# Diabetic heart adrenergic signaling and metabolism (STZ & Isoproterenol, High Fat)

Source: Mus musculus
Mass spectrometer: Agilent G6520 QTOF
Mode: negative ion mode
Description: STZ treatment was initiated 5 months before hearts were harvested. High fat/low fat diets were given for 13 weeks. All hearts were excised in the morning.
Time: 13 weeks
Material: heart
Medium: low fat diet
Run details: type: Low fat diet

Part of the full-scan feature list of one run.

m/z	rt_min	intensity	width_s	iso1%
440.010	21.40	1.4e3	12	-
399.989	21.40	1.3e3	10	-
159.883	21.40	1.1e3	8	-
419.990	21.40	1.0e3	8	-
442.939	21.40	9.7e2	4	-
261.060	21.40	9.3e2	11	-
732.051	21.42	2.7e3	12	-
136.883	21.42	2.1e3	9	-
234.905	21.42	1.6e3	24	-
267.060	21.45	2.1e3	33	-
747.297	21.45	2.0e3	13	51
748.025	21.45	1.2e3	11	-
312.884	21.47	1.3e3	20	-
1058.113	21.47	1.1e3	11	-
524.923	21.47	1.0e3	8	-
1095.333	21.47	1.0e3	9	48
136.025	21.47	9.6e2	31	-
482.952	21.47	8.6e2	35	-
734.018	21.49	2.3e3	27	-
698.067	21.49	1.5e3	26	-
1103.032	21.50	1.3e3	25	-
466.973	21.52	2.9e3	35	-
504.970	21.54	4.0e3	25	24
385.981	21.54	2.2e3	34	-
1045.103	21.54	1.5e3	23	31
705.105	21.54	9.0e2	8	-
1088.065	21.54	8.7e2	25	-
390.986	21.55	2.4e3	34	-
1081.054	21.55	2.3e3	22	-
96.963	21.55	1.7e3	32	-
737.014	21.55	1.2e3	24	-
422.947	21.55	1.2e3	33	-
705.110	21.55	1.1e3	17	36
432.985	21.57	1.4e3	32	-
388.980	21.57	1.2e3	18	-
428.981	21.57	8.7e2	8	-
509.962	21.57	8.5e2	27	-
654.099	21.57	8.4e2	23	-
755.010	21.59	4.2e3	30	-
703.047	21.59	2.2e3	25	34
373.019	21.59	1.4e3	26	-
428.973	21.59	1.1e3	7	-
450.996	21.60	3.7e3	33	23
776.994	21.60	1.3e3	31	-
725.029	21.60	8.1e2	23	-
1087.060	21.62	1.9e3	25	-
138.971	21.62	1.6e3	28	-
740.024	21.62	1.3e3	25	-
1082.057	21.62	1.0e3	22	48
693.945	21.62	8.3e2	44	-
577.037	21.64	4.2e3	23	-
350.031	21.64	2.3e3	29	16
420.951	21.64	1.9e3	32	-
192.979	21.64	1.6e3	32	-
386.980	21.64	1.6e3	37	-
280.223	21.64	9.3e2	44	-
588.934	21.65	1.7e3	23	30
640.915	21.65	1.5e3	24	-
756.015	21.65	1.4e3	27	-
247.043	21.65	1.0e3	6	-
445.992	21.65	9.3e2	12	-
796.979	21.65	8.4e2	22	-
739.022	21.67	4.0e3	30	-
426.984	21.67	3.3e3	21	-
735.016	21.67	1.1e3	30	-
720.020	21.67	8.3e2	21	-
719.028	21.68	2.5e3	27	-
581.948	21.68	2.1e3	25	52
528.969	21.68	1.6e3	35	-
658.925	21.68	1.4e3	23	-
564.937	21.68	1.4e3	23	47
408.987	21.68	1.2e3	28	-
510.959	21.70	2.3e3	31	-
484.963	21.70	1.6e3	23	-
371.009	21.70	1.4e3	34	-
544.934	21.70	8.3e2	17	-
150.971	21.72	2.3e3	31	-
450.000	21.72	1.0e3	6	-
442.935	21.75	1.4e3	32	-
524.923	21.78	2.6e3	11	33
449.995	21.78	9.2e2	13	-
602.897	21.78	8.3e2	12	-
178.879	21.82	2.3e3	10	-
117.921	21.82	1.1e3	10	-
310.976	21.82	8.1e2	8	-
174.893	21.82	8.1e2	11	-
192.901	21.83	2.8e3	14	-
159.884	21.83	2.3e3	10	-
270.877	21.83	1.4e3	13	-
177.885	21.85	2.0e3	12	-
135.886	21.85	2.0e3	10	-
132.893	21.85	9.5e2	10	-
484.954	21.85	8.4e2	7	-
428.820	21.90	1.1e3	14	-
357.070	21.93	2.6e3	15	-
288.902	21.93	1.3e3	6	-
303.069	21.98	2.5e3	7	-
637.090	21.98	2.4e3	7	-
227.054	21.98	1.4e3	9	-
124.000	21.98	1.2e3	18	-
404.113	21.98	1.0e3	5	-
132.022	22.00	3.9e3	9	-
646.092	22.00	2.1e3	7	-
96.002	22.00	1.5e3	6	-
202.024	22.00	1.3e3	7	-
279.998	22.00	1.2e3	8	-
325.092	22.00	1.0e3	8	-
168.021	22.02	2.4e3	7	-
114.997	22.02	1.6e3	7	-
311.034	22.02	1.4e3	8	-
331.562	22.02	1.3e3	12	-
173.049	22.02	1.0e3	6	-
1040.001	22.02	8.3e2	146	-
155.037	22.03	4.4e3	9	-
207.058	22.03	1.6e3	58	-
422.068	22.03	1.0e3	9	-
684.112	22.05	2.8e3	9	30
359.022	22.05	2.6e3	10	-
397.987	22.05	2.2e3	6	-
331.559	22.05	1.3e3	8	-
619.099	22.05	1.0e3	6	-
700.084	22.05	8.8e2	9	-
639.082	22.05	8.3e2	5	-
513.970	22.07	2.0e3	9	29
686.099	22.07	1.0e3	9	-
322.005	22.07	8.5e2	5	-
369.550	22.08	1.0e3	10	-
433.277	22.10	1.4e3	81	-
116.951	22.10	1.3e3	10	-
189.029	22.10	8.2e2	9	-
275.006	22.13	1.2e3	8	-
233.048	22.13	8.6e2	9	-
306.060	22.15	4.3e3	17	14
335.888	22.15	9.2e2	15	-
332.016	22.17	1.3e3	8	-
364.873	22.17	1.3e3	14	-
208.923	22.18	3.7e3	15	-
210.920	22.18	1.9e3	17	-
687.025	22.18	8.7e2	10	-
288.897	22.20	3.2e3	13	14
310.888	22.22	1.6e3	17	-
257.909	22.22	1.1e3	7	-
203.045	22.22	9.1e2	14	-
335.887	22.23	9.7e2	35	-
386.970	22.25	2.4e3	9	20
125.016	22.25	1.9e3	6	-
308.995	22.25	1.4e3	9	-
156.935	22.25	1.1e3	36	-
487.262	22.25	9.2e2	41	-
580.018	22.25	9.1e2	17	-
579.003	22.27	3.0e3	8	-
337.881	22.27	9.0e2	22	-
449.933	22.31	1.3e3	18	-
179.018	22.31	1.0e3	11	-
87.003	22.33	1.6e3	15	-
425.076	22.33	1.5e3	12	-
134.028	22.33	1.3e3	11	-
379.974	22.33	1.1e3	16	-
67.014	22.33	1.1e3	11	-
196.026	22.33	9.4e2	15	-
380.973	22.33	9.3e2	16	-
172.994	22.35	3.9e3	12	-
411.060	22.35	3.3e3	14	23
147.021	22.35	2.4e3	14	-
260.904	22.36	8.6e2	55	-
377.976	22.40	2.0e3	17	-
85.023	22.40	1.7e3	13	-
742.039	22.41	4.5e3	10	26
619.996	22.41	2.8e3	10	22
300.003	22.41	1.6e3	14	-
296.981	22.41	1.4e3	7	-
456.948	22.41	1.2e3	17	-
764.020	22.41	1.2e3	11	-
410.064	22.41	8.6e2	11	-
559.047	22.45	8.6e2	15	-
112.042	22.45	8.2e2	21	-
528.903	22.46	9.7e2	19	-
116.952	22.51	1.3e3	15	-
366.869	22.55	9.8e2	13	-
184.974	22.55	8.2e2	11	-
603.941	22.61	9.0e2	6	-
196.966	22.66	1.5e3	9	-
152.976	22.68	1.0e3	6	-
194.899	22.70	3.1e3	29	-
168.981	22.76	1.5e3	7	-
366.872	22.76	1.2e3	53	-
272.870	22.78	2.7e3	150	-
287.901	22.78	1.3e3	15	-
332.844	22.78	8.4e2	34	-
176.894	22.80	8.1e2	7	-
311.889	22.81	8.2e2	27	-
156.936	22.83	1.4e3	21	-
262.993	22.85	1.5e3	48	-
314.891	22.86	9.9e2	43	-
260.906	22.86	9.6e2	19	-
330.897	22.93	9.2e2	16	-
116.950	23.01	1.4e3	38	-
352.844	23.01	8.5e2	24	-
214.903	23.06	2.4e3	92	-
959.936	23.11	8.1e2	24	-
156.933	23.13	1.6e3	9	-
168.972	23.16	2.8e3	9	-
138.931	23.16	1.2e3	144	-
150.961	23.16	1.1e3	6	-
350.844	23.16	1.0e3	98	-
246.947	23.16	8.9e2	10	-
324.922	23.18	2.9e3	8	-
78.954	23.18	1.9e3	9	-
402.895	23.18	1.3e3	8	-
259.908	23.19	1.3e3	90	-
116.954	23.24	1.6e3	6	-
356.067	23.28	9.3e2	8	-
194.896	23.29	2.8e3	7	-
713.144	23.29	1.3e3	10	39
603.939	23.39	1.1e3	81	-
337.883	23.41	1.3e3	62	-
311.893	23.43	9.7e2	64	-
440.857	23.43	8.9e2	7	-
283.250	23.46	1.6e3	77	26
274.868	23.48	1.8e3	113	-
330.901	23.48	8.4e2	28	-
418.093	23.49	2.3e3	11	23
370.852	23.49	1.0e3	71	-
407.263	23.49	8.2e2	49	-
194.901	23.51	2.3e3	12	-
287.898	23.53	1.4e3	74	-
294.875	23.54	1.0e3	95	-
440.853	23.54	9.5e2	92	-
196.894	23.58	1.8e3	165	-
535.064	23.58	1.2e3	29	78
364.873	23.59	2.0e3	128	-
337.885	23.59	1.2e3	9	-
314.889	23.61	9.7e2	19	-
310.887	23.64	2.4e3	259	-
174.945	23.64	2.0e3	313	-
198.943	23.66	2.2e3	183	-
176.036	23.69	9.2e2	38	-
116.950	23.71	1.6e3	27	-
318.871	23.74	9.7e2	23	-
366.874	23.76	9.6e2	23	-
711.914	23.76	8.3e2	96	-
330.902	23.77	8.5e2	16	-
260.907	23.84	1.1e3	31	-
276.920	23.89	8.4e2	6	-
233.032	23.91	8.1e2	8	-
257.912	23.92	1.9e3	297	-
229.000	23.92	1.9e3	46	-
352.842	23.92	1.1e3	44	-
398.845	23.92	8.1e2	95	-
534.789	23.94	1.2e3	17	-
395.852	23.94	9.3e2	35	-
262.993	23.96	3.7e3	22	15
194.896	23.96	2.6e3	11	-
158.916	23.96	9.5e2	12	-
581.948	23.96	8.5e2	9	-
357.073	23.97	1.5e3	26	-
346.041	23.97	1.4e3	14	-
456.812	23.97	9.2e2	21	-
503.981	23.99	2.4e3	10	-
372.955	23.99	1.5e3	23	-
483.960	23.99	1.0e3	12	-
463.958	24.01	2.7e3	11	-
469.962	24.01	1.0e3	14	-
407.994	24.01	9.0e2	12	-
485.956	24.01	8.2e2	13	-
474.823	24.04	1.5e3	33	-
370.855	24.04	1.1e3	9	-
1040.000	24.14	8.6e2	15	-
338.974	24.16	1.9e3	13	-
344.994	24.16	1.9e3	12	-
338.971	24.17	2.4e3	13	-
155.938	24.19	1.5e3	194	-
287.899	24.19	1.4e3	16	-
338.880	24.21	1.2e3	123	-
116.951	24.22	1.7e3	48	-
196.892	24.32	1.4e3	9	-
287.896	24.32	1.1e3	6	-
330.900	24.32	1.1e3	36	-
440.854	24.37	1.1e3	58	-
287.900	24.39	1.1e3	14	-
314.888	24.40	9.5e2	13	-
230.904	24.49	9.5e2	92	-
260.904	24.54	9.0e2	15	-
294.875	24.55	1.3e3	59	-
311.893	24.55	9.1e2	33	-
259.908	24.57	1.5e3	70	-
196.895	24.57	1.3e3	12	-
299.489	24.60	1.9e3	15	37
370.852	24.62	1.2e3	33	34
347.030	24.62	1.2e3	28	-
346.039	24.64	2.6e3	14	-
581.971	24.64	1.4e3	13	-
677.960	24.64	8.3e2	11	-
522.010	24.65	3.5e3	12	34
290.484	24.65	2.8e3	15	-
500.001	24.65	2.7e3	12	24
172.514	24.65	2.2e3	14	-
269.505	24.65	2.0e3	12	-
599.987	24.65	1.7e3	12	-
312.485	24.65	1.5e3	13	-
251.496	24.65	1.0e3	12	-
329.468	24.65	8.9e2	12	-
250.047	24.65	8.3e2	11	-
290.482	24.67	3.6e3	9	13
382.083	24.67	2.3e3	12	26
338.475	24.67	2.2e3	15	44
342.469	24.67	8.9e2	8	-
418.057	24.67	8.6e2	10	-
562.001	24.67	8.5e2	11	-
312.981	24.67	8.4e2	10	-
261.001	24.69	1.8e3	13	-
266.077	24.69	1.5e3	14	-
506.010	24.69	9.4e2	13	-
206.056	24.70	2.0e3	13	-
293.877	24.70	1.3e3	38	-
78.953	24.70	1.0e3	11	-
114.996	24.70	8.7e2	12	-
352.842	24.72	1.6e3	38	-
230.904	24.72	9.0e2	24	-
474.823	24.74	1.0e3	41	-
397.847	24.79	1.2e3	135	-
194.910	24.80	1.9e3	7	-
366.872	24.82	1.1e3	54	-
260.906	24.87	1.0e3	75	-
116.952	24.88	1.4e3	18	-
347.024	24.88	1.1e3	79	-
398.845	24.97	8.5e2	12	-
283.249	25.02	1.6e3	91	22
194.896	25.02	1.6e3	11	-
330.902	25.02	1.0e3	7	-
116.953	25.03	1.5e3	8	-
357.073	25.05	8.6e2	23	-
276.917	25.07	8.2e2	28	-
196.895	25.08	1.5e3	13	-
138.931	25.13	9.8e2	50	-
332.843	25.17	8.7e2	44	-
474.824	25.23	1.0e3	22	-
338.881	25.32	1.4e3	57	-
1112.949	25.32	1.1e3	753	-
983.966	25.32	1.1e3	54	-
395.850	25.33	9.7e2	78	-
256.222	25.33	8.2e2	28	-
330.898	25.35	9.1e2	13	-
808.080	25.38	1.1e3	15	-
155.938	25.47	1.3e3	103	-
194.916	25.53	1.6e3	14	-
314.890	25.53	1.2e3	43	-
312.892	25.55	2.4e3	276	-
116.952	25.56	1.6e3	58	-
314.893	25.58	9.6e2	11	-
397.847	25.60	1.1e3	23	-
229.000	25.60	1.0e3	67	-
366.873	25.65	1.1e3	48	-
173.948	25.66	2.1e3	277	-
176.035	25.68	1.1e3	64	-
350.844	25.70	9.4e2	82	-
398.845	25.70	9.1e2	51	-
138.933	25.71	1.1e3	17	-
311.893	25.71	1.1e3	105	-
138.931	25.75	1.1e3	68	-
335.887	25.76	1.7e3	173	-
260.906	25.78	1.1e3	49	-
330.900	25.80	1.1e3	28	-
440.854	25.81	1.3e3	115	-
272.870	25.83	2.1e3	103	-
338.880	25.85	1.3e3	38	-
274.867	25.86	1.4e3	96	-
505.967	25.88	2.6e3	32	-
335.885	25.88	1.5e3	15	-
230.902	25.88	8.3e2	14	-
136.928	25.93	3.7e3	311	-
397.848	25.95	1.5e3	21	-
318.870	25.96	8.9e2	39	-
194.910	26.01	1.8e3	10	-
198.943	26.03	2.3e3	100	-
122.961	26.05	1.9e3	126	-
395.850	26.05	9.9e2	33	-
116.954	26.06	1.5e3	7	-
766.066	26.11	8.3e2	16	-
1040.001	26.11	8.3e2	114	-
156.937	26.13	1.7e3	221	-
474.822	26.13	1.4e3	60	-
744.053	26.15	1.5e3	11	-
396.848	26.19	3.4e3	196	-
337.882	26.19	1.6e3	66	-
116.950	26.19	1.3e3	9	-
260.907	26.19	1.1e3	61	-
447.985	26.21	3.6e3	12	15
191.009	26.21	1.3e3	60	-
372.955	26.21	9.6e2	16	-
357.073	26.23	8.1e2	62	-
463.955	26.24	1.1e3	10	-
485.967	26.26	1.1e3	12	-
314.889	26.28	1.3e3	36	-
380.886	26.28	8.8e2	60	-
397.845	26.29	1.0e3	11	-
332.844	26.29	8.5e2	10	-
330.902	26.31	9.2e2	16	-
259.908	26.39	1.8e3	174	-
116.953	26.41	1.4e3	17	-
